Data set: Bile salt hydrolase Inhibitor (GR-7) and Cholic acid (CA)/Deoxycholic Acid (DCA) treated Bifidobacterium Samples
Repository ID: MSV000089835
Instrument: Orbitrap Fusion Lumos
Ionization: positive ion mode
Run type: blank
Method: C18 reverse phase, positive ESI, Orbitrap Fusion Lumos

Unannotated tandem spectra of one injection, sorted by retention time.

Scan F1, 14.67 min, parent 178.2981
strong (>30%): 149.1200 134.0965
medium (5-30%): 163.1355 162.1283 135.1042 121.0886
weak (<5%): 164.8793 148.1125 116.9793 84.0932 62.0888

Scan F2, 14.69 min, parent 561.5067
strong (>30%): 561.5051
medium (5-30%): 529.1981 365.9554
weak (<5%): 364.2329 356.0587 303.0220 85.9269

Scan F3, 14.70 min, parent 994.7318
strong (>30%): 506.4940 492.4784
medium (5-30%): 734.7032 520.5102
weak (<5%): 510.4879 474.4656

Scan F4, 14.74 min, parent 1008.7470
strong (>30%): 506.4927
medium (5-30%): 748.7173 711.3707 520.5081 170.1862
weak (<5%): 586.4155 540.2911 496.8540 456.8017 270.3175 251.8857 177.0208 136.8289 99.9408

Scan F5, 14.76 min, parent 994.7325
strong (>30%): 506.4930 492.4774
medium (5-30%): 734.7015 520.5086
weak (<5%): 524.5028 510.4876 474.4658

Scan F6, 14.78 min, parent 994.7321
strong (>30%): 508.4989 507.4956 494.4840 493.4804 492.4764
medium (5-30%): 791.8049 736.7079 530.4816 525.7799 506.4937 472.4468 369.9830 349.0766 320.2753 304.0721 255.8973 171.9852 120.0082

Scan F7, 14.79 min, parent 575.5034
strong (>30%): 360.6771 199.1594 185.9024 181.1332 109.1012 95.0854 93.0699 85.1011 83.0852 81.0698

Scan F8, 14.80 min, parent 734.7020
strong (>30%): 506.4938 492.4782 184.0739
medium (5-30%): 734.7026 520.5094
weak (<5%): 610.0316 568.1672 506.4513 474.4680 463.9665 400.3745 274.8869 163.8638 99.9163 96.0446 95.0856 86.0967

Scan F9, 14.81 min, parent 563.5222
strong (>30%): 563.5208
weak (<5%): 556.3683 409.9152 330.7611 320.0397 192.2103 146.8795 144.0098 112.0372 95.0856

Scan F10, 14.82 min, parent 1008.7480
strong (>30%): 506.4933
medium (5-30%): 748.7164 524.5051 520.5090
weak (<5%): 572.3721 562.2824 470.2189 326.0368 301.7209 234.1098 210.2458 173.2062 163.8102

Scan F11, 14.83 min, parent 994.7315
strong (>30%): 734.7031 506.4942 492.4786
medium (5-30%): 520.5101
weak (<5%): 524.5062 510.4887

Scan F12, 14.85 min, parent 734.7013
strong (>30%): 506.4936 492.4781 184.0738
medium (5-30%): 734.7006 520.5092
weak (<5%): 474.4675 140.9969 125.0000 109.0708 95.0858

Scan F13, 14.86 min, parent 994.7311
strong (>30%): 736.7079 508.4994 507.4957 506.4920 494.4834 493.4810 492.4770
medium (5-30%): 563.0712 371.1999 315.8456 242.0229 173.9687 162.8356 105.8864

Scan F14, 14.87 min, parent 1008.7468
strong (>30%): 506.4935
medium (5-30%): 748.7180 520.5095
weak (<5%): 1006.5811 931.2981 904.9881 770.8412 731.2770 574.1755 515.9531 404.7565 301.9402 266.2490 214.1984 143.0195

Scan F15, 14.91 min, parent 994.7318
strong (>30%): 506.4929 492.4773
medium (5-30%): 734.7010 520.5090
weak (<5%): 524.5029 510.4883 506.4508 488.4820 474.4680

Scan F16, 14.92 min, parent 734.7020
strong (>30%): 506.4940 492.4783 184.0739
medium (5-30%): 734.7031 520.5099
weak (<5%): 501.9625 488.4835 474.4689 454.0637 209.7862 203.8511 125.0001 116.0038 86.0967

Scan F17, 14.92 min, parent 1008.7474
strong (>30%): 520.5099 506.4942
medium (5-30%): 748.7189
weak (<5%): 816.4803 511.8158 506.4514 488.4856 159.0390 155.8870

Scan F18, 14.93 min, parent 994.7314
strong (>30%): 736.7125 508.4998 507.4967 506.4925 494.4833 493.4818 492.4774
medium (5-30%): 477.1198 428.1922 353.7485 323.9893 267.1170 262.1094 179.0267

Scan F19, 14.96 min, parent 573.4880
strong (>30%): 573.4947
medium (5-30%): 95.0855 81.0699
weak (<5%): 561.1796 358.7104 256.1074 116.9457 101.9388 83.9437

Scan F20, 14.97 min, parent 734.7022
strong (>30%): 506.4938 492.4784 184.0739
medium (5-30%): 734.7025 520.5103
weak (<5%): 506.5249 506.4503 474.4669 198.2080 95.0858 86.0967

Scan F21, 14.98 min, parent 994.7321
strong (>30%): 506.4930 492.4774
medium (5-30%): 734.7013 520.5093
weak (<5%): 524.5038 510.4893 506.5382 506.4501 488.4841 474.4654

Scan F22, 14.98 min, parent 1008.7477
strong (>30%): 506.4931
medium (5-30%): 748.7163 520.5088
weak (<5%): 776.6321 488.4839 470.7599 283.1743 223.1220 180.8791

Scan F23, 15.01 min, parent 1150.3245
strong (>30%): 665.7656 602.9764 445.1207 431.0880 430.0885 429.0895 373.1002 372.1021 362.4011 361.0253 360.0289 358.0682 357.0680 356.0719 355.0703 299.0614 285.0094 283.0293

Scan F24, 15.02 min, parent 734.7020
strong (>30%): 506.4939 492.4782 184.0739
medium (5-30%): 734.7013 520.5095
weak (<5%): 672.4506 506.4506 496.5972 488.4836 387.8732 254.2486 182.1800 109.1012 96.0445 95.0857 86.0966

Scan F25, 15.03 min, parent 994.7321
strong (>30%): 506.4937 492.4781
medium (5-30%): 734.7028 520.5093
weak (<5%): 524.5029 510.4889 506.4494 488.4827 474.4661 109.1012

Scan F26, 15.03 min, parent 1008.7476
strong (>30%): 506.4939
medium (5-30%): 748.7187 520.5098
weak (<5%): 695.2433 640.5307 524.5027 506.4503 484.0866

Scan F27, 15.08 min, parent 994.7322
strong (>30%): 506.4937 492.4781
medium (5-30%): 734.7029 520.5096
weak (<5%): 524.5054 510.4863 488.4818

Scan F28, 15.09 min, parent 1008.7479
strong (>30%): 506.4937
medium (5-30%): 748.7178 520.5098
weak (<5%): 915.0354 857.2152 583.5666 454.0489 384.3819 343.0914 327.0482

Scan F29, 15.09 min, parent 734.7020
strong (>30%): 506.4969 492.4811 184.0746
medium (5-30%): 734.7043 520.5125
weak (<5%): 492.5158 457.4992 405.0907 290.8622 260.1638 258.9360 125.0006 107.1426

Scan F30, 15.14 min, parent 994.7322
strong (>30%): 734.7030 506.4938 492.4782
medium (5-30%): 520.5098
weak (<5%): 524.5049 510.4912 506.4506 474.4667
